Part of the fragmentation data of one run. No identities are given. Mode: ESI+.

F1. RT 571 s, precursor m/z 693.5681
m/z	intensidade [%]
117.089	55
173.153	100
174.156	38
175.135	38
231.198	43
233.173	47
255.232	36
281.246	52
309.282	36
337.106	33
381.113	43
445.310	33
685.007	42
685.519	88
687.485	38
687.980	44
690.518	32
691.240	31

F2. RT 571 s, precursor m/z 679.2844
m/z	intensidade [%]
337.103	41
338.108	15
365.136	100
366.140	28
677.502	3

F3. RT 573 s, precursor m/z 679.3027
m/z	intensidade [%]
337.104	53
338.106	11
365.136	100
366.140	28
367.143	4

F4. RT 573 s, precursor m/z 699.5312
m/z	intensidade [%]
115.112	6
173.151	9
243.179	8
265.263	5
309.279	6
360.184	6
365.137	7
401.225	5
429.276	6
485.358	6
687.495	6
688.003	6
695.521	8
696.008	49
696.508	100
697.008	52
697.511	15
698.016	8

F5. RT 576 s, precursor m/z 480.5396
m/z	intensidade [%]
112.090	45
116.104	28
141.113	100
177.094	29
184.175	31
191.926	29
199.998	25
205.105	25
228.231	26
239.148	43
242.899	28
256.260	33
256.289	27
286.300	27
435.366	26
463.400	26
465.369	33
466.393	49

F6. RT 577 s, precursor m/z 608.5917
m/z	intensidade [%]
111.048	12
119.083	11
128.153	8
262.253	28
277.175	7
280.267	10
295.193	10
304.971	10
328.319	10
449.982	8
560.543	14
572.536	40
573.540	22
574.559	8
590.547	100
591.557	47
592.552	12
606.484	9

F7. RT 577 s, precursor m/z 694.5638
m/z	intensidade [%]
117.091	55
173.153	100
223.126	29
231.195	29
233.176	47
255.235	46
301.712	31
353.077	32
630.549	37
657.148	30
685.020	73
685.517	54
686.010	53
687.990	38
691.520	37
692.508	38
692.582	58
693.045	29

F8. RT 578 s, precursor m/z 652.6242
m/z	intensidade [%]
110.062	6
211.126	3
213.159	3
223.081	3
234.220	3
244.162	3
255.232	10
265.976	3
291.155	3
293.892	4
331.226	3
337.104	100
338.106	27
339.112	4
365.137	5
366.142	3
587.465	4

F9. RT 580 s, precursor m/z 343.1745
m/z	intensidade [%]
105.034	52
106.036	7
113.113	6
163.076	100
164.078	23
166.991	6
291.161	7
309.190	7
341.127	5
341.228	9
341.253	5
341.395	6
343.172	6

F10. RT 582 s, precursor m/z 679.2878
m/z	intensidade [%]
337.105	44
338.109	13
365.136	100
366.139	23
367.143	6
383.134	4
614.462	3

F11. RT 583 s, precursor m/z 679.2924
m/z	intensidade [%]
337.104	50
338.110	12
365.135	100
366.140	21
367.140	5

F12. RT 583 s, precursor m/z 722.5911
m/z	intensidade [%]
115.112	53
117.093	68
161.098	32
173.153	54
231.160	31
231.189	41
270.218	35
281.244	34
283.258	46
337.104	41
365.133	53
381.109	100
433.686	46
657.469	32
715.022	35
719.608	35
720.232	32
720.444	36

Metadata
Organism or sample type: Homo sapiens
Acquired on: maXis
Preparation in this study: Skin swab extracts analysed by LC-MS/MS on a Bruker maXis qTOF; reference samples (standards, microbial cultures) run in the same way.
Material: skin swab
Project: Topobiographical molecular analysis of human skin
